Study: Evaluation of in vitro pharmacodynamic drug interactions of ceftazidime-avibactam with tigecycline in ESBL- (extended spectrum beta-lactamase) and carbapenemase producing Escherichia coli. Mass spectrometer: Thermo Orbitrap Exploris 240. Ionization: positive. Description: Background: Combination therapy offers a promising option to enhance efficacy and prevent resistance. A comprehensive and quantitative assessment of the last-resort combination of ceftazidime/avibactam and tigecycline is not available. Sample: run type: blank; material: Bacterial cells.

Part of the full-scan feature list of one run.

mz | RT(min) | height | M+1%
122.0711 | 13.62 | 4.8e4 | -
283.1751 | 13.62 | 3.5e4 | -
234.1527 | 13.62 | 3.3e4 | -
584.5505 | 13.63 | 4.9e4 | -
276.2109 | 13.63 | 3.7e4 | -
131.0531 | 13.63 | 3.3e4 | -
225.1266 | 13.65 | 3.9e5 | -
140.0705 | 13.65 | 5.4e4 | -
112.1120 | 13.65 | 4.1e4 | -
268.1653 | 13.65 | 3.9e4 | -
279.0930 | 13.65 | 3.3e4 | -
106.0497 | 13.66 | 5.8e5 | -
74.0963 | 13.66 | 4.3e5 | -
103.0541 | 13.68 | 4.0e4 | -
125.1071 | 13.68 | 3.3e4 | -
60.0443 | 13.69 | 2.7e5 | -
133.0986 | 13.69 | 4.3e4 | -
180.9038 | 13.69 | 3.8e4 | -
100.0756 | 13.71 | 7.0e5 | -
798.0717 | 13.72 | 5.5e4 | -
133.0973 | 13.72 | 4.4e4 | -
598.8058 | 13.74 | 8.9e4 | 46
175.0865 | 13.74 | 3.9e4 | -
134.1060 | 13.76 | 5.0e4 | -
74.0963 | 13.77 | 3.7e5 | -
438.2709 | 13.77 | 4.9e4 | -
181.0970 | 13.79 | 1.3e5 | -
122.0710 | 13.79 | 3.7e4 | -
152.1181 | 13.79 | 3.6e4 | -
131.0531 | 13.79 | 3.3e4 | -
528.2881 | 13.80 | 6.1e4 | 67
61.0105 | 13.80 | 3.9e4 | -
74.0599 | 13.82 | 7.6e5 | -
112.1120 | 13.82 | 3.9e4 | -
597.9617 | 13.83 | 1.6e5 | -
160.0603 | 13.83 | 5.2e4 | -
164.9298 | 13.83 | 4.3e4 | -
306.3063 | 13.83 | 3.5e4 | -
132.0654 | 13.85 | 1.4e6 | -
74.0963 | 13.85 | 4.0e5 | 7
208.1079 | 13.85 | 4.4e4 | -
123.0873 | 13.85 | 3.6e4 | -
135.0274 | 13.85 | 3.4e4 | -
182.1174 | 13.86 | 4.5e4 | -
286.1759 | 13.86 | 3.5e4 | -
147.0810 | 13.86 | 3.5e4 | -
276.1663 | 13.88 | 5.3e4 | -
341.2068 | 13.88 | 4.1e4 | -
229.1738 | 13.88 | 4.0e4 | -
102.0912 | 13.90 | 4.0e4 | -
444.2641 | 13.90 | 3.4e4 | -
170.1286 | 13.90 | 3.3e4 | -
122.0839 | 13.91 | 1.0e5 | -
584.2996 | 13.91 | 5.0e4 | -
104.0705 | 13.93 | 1.1e6 | -
117.0738 | 13.93 | 9.1e5 | -
530.6089 | 13.94 | 6.8e4 | -
778.7306 | 13.94 | 4.5e4 | 102
598.2962 | 13.96 | 1.8e5 | -
116.0677 | 13.96 | 1.6e5 | -
122.0782 | 13.96 | 1.1e5 | -
248.1603 | 13.96 | 4.8e4 | -
221.1032 | 13.96 | 4.7e4 | -
581.7788 | 13.96 | 4.4e4 | -
141.0657 | 13.96 | 3.9e4 | -
184.9854 | 13.96 | 3.5e4 | -
117.0675 | 13.97 | 7.6e4 | -
165.1021 | 13.97 | 6.6e4 | -
95.0603 | 13.97 | 5.9e4 | -
134.1060 | 13.97 | 3.2e4 | -
84.0806 | 13.99 | 3.2e5 | -
175.1439 | 13.99 | 6.2e4 | -
530.9433 | 13.99 | 5.1e4 | -
74.0963 | 14.00 | 3.9e5 | -
259.1073 | 14.00 | 4.1e4 | -
125.1071 | 14.00 | 3.9e4 | -
146.1650 | 14.02 | 5.9e5 | -
394.3525 | 14.02 | 3.3e4 | -
374.2348 | 14.03 | 6.1e4 | -
218.1497 | 14.03 | 5.9e4 | -
167.0126 | 14.05 | 1.4e5 | -
684.2017 | 14.05 | 3.6e4 | -
279.6589 | 14.05 | 3.6e4 | -
132.0653 | 14.06 | 1.4e6 | -
228.4185 | 14.06 | 6.0e4 | -
227.1582 | 14.06 | 3.8e4 | -
279.1319 | 14.06 | 3.5e4 | -
131.0490 | 14.06 | 3.4e4 | -
90.0912 | 14.08 | 7.2e4 | -
468.3891 | 14.08 | 3.5e4 | -
112.1120 | 14.08 | 3.4e4 | -
250.1184 | 14.08 | 3.3e4 | -
129.1384 | 14.09 | 5.3e4 | -
148.0774 | 14.11 | 9.8e4 | -
263.1424 | 14.11 | 5.5e4 | -
218.1861 | 14.11 | 3.6e4 | -
100.0756 | 14.13 | 6.9e5 | -
84.0806 | 14.13 | 3.1e5 | -
663.4525 | 14.13 | 4.1e4 | -
209.1031 | 14.13 | 4.0e4 | -
76.0392 | 14.14 | 2.2e5 | -
598.6300 | 14.14 | 1.0e5 | -
705.6813 | 14.14 | 9.0e4 | -
236.1392 | 14.14 | 3.8e4 | -
214.1184 | 14.14 | 3.5e4 | -
584.5502 | 14.16 | 6.4e4 | -
271.2014 | 14.16 | 4.0e4 | -
131.0530 | 14.16 | 3.3e4 | -
146.1650 | 14.17 | 7.3e5 | -
166.1135 | 14.17 | 5.4e4 | -
252.1704 | 14.17 | 3.5e4 | -
104.0705 | 14.19 | 1.1e6 | -
100.0756 | 14.19 | 6.7e5 | -
132.0983 | 14.19 | 4.6e4 | -
184.1330 | 14.19 | 3.7e4 | -
122.0821 | 14.20 | 1.9e5 | -
167.0813 | 14.20 | 4.3e4 | -
285.1442 | 14.20 | 3.5e4 | -
162.0760 | 14.20 | 3.4e4 | -
74.0599 | 14.22 | 7.5e5 | -
247.1112 | 14.22 | 4.7e4 | -
195.1126 | 14.23 | 1.5e5 | -
240.1421 | 14.23 | 3.5e4 | -
198.1317 | 14.23 | 3.3e4 | -
122.0781 | 14.27 | 1.0e5 | -
798.4042 | 14.27 | 3.7e4 | -
426.2224 | 14.27 | 3.5e4 | -
303.2137 | 14.28 | 1.7e5 | -
184.9854 | 14.28 | 3.3e4 | -
225.1596 | 14.28 | 3.2e4 | -
181.0970 | 14.30 | 1.1e5 | -
147.1684 | 14.30 | 7.1e4 | -
706.0152 | 14.30 | 7.1e4 | -
116.0896 | 14.30 | 5.3e4 | -
134.0711 | 14.30 | 4.7e4 | -
494.8111 | 14.31 | 4.6e4 | -
706.3496 | 14.31 | 4.2e4 | -
122.0706 | 14.31 | 4.2e4 | -
528.2884 | 14.31 | 3.9e4 | -
160.0603 | 14.31 | 3.7e4 | -
599.0566 | 14.31 | 3.3e4 | -
132.0653 | 14.35 | 1.3e6 | -
74.0963 | 14.35 | 4.1e5 | -
121.0647 | 14.35 | 9.4e4 | -
257.1970 | 14.35 | 5.5e4 | -
230.1497 | 14.35 | 4.2e4 | -
135.0273 | 14.35 | 3.4e4 | -
145.1051 | 14.35 | 3.4e4 | -
598.5553 | 14.36 | 5.7e4 | -
779.0643 | 14.36 | 4.4e4 | -
97.0395 | 14.36 | 3.3e4 | -
297.1893 | 14.38 | 8.4e4 | -
491.6041 | 14.38 | 3.4e4 | -
275.2074 | 14.39 | 1.5e6 | 14
480.2540 | 14.39 | 5.4e4 | -
122.0710 | 14.39 | 5.3e4 | -
175.0864 | 14.39 | 3.7e4 | -
285.2170 | 14.39 | 3.4e4 | -
132.0653 | 14.41 | 1.3e6 | -
106.0497 | 14.41 | 5.0e5 | -
186.0160 | 14.41 | 8.8e4 | -
133.0983 | 14.41 | 3.7e4 | -
292.1733 | 14.41 | 3.7e4 | -
85.0759 | 14.41 | 3.5e4 | -
140.0701 | 14.41 | 3.4e4 | -
490.8168 | 14.42 | 1.5e5 | -
584.2997 | 14.42 | 4.7e4 | -
231.0738 | 14.42 | 3.9e4 | -
115.0865 | 14.44 | 5.2e5 | -
84.0806 | 14.44 | 3.1e5 | -
241.1181 | 14.44 | 3.8e4 | -
314.2071 | 14.44 | 3.6e4 | -
198.1317 | 14.44 | 3.2e4 | -
311.7051 | 14.45 | 2.0e5 | -
622.4025 | 14.45 | 8.9e4 | 45
257.1687 | 14.45 | 3.5e4 | -
397.2555 | 14.47 | 1.7e5 | 22
685.8537 | 14.48 | 1.8e5 | 76
714.8654 | 14.48 | 4.7e4 | -
179.0926 | 14.48 | 4.2e4 | -
162.0759 | 14.48 | 3.9e4 | -
134.0349 | 14.48 | 3.8e4 | -
476.5792 | 14.48 | 3.5e4 | -
76.0940 | 14.50 | 3.5e4 | -
122.0994 | 14.52 | 3.8e4 | -
132.0653 | 14.53 | 1.4e6 | -
584.5502 | 14.53 | 4.7e4 | -
277.1585 | 14.53 | 4.5e4 | -
117.0764 | 14.53 | 4.5e4 | -
166.0973 | 14.53 | 4.3e4 | -
298.1371 | 14.53 | 3.4e4 | -
598.5556 | 14.53 | 3.4e4 | -
106.0497 | 14.55 | 5.2e5 | -
304.1610 | 14.55 | 1.7e5 | -
457.5721 | 14.55 | 8.5e4 | -
714.3640 | 14.55 | 7.5e4 | -
239.1137 | 14.55 | 3.7e4 | -
798.0712 | 14.55 | 3.5e4 | -
122.0829 | 14.56 | 1.9e5 | 16
116.0743 | 14.56 | 1.5e5 | -
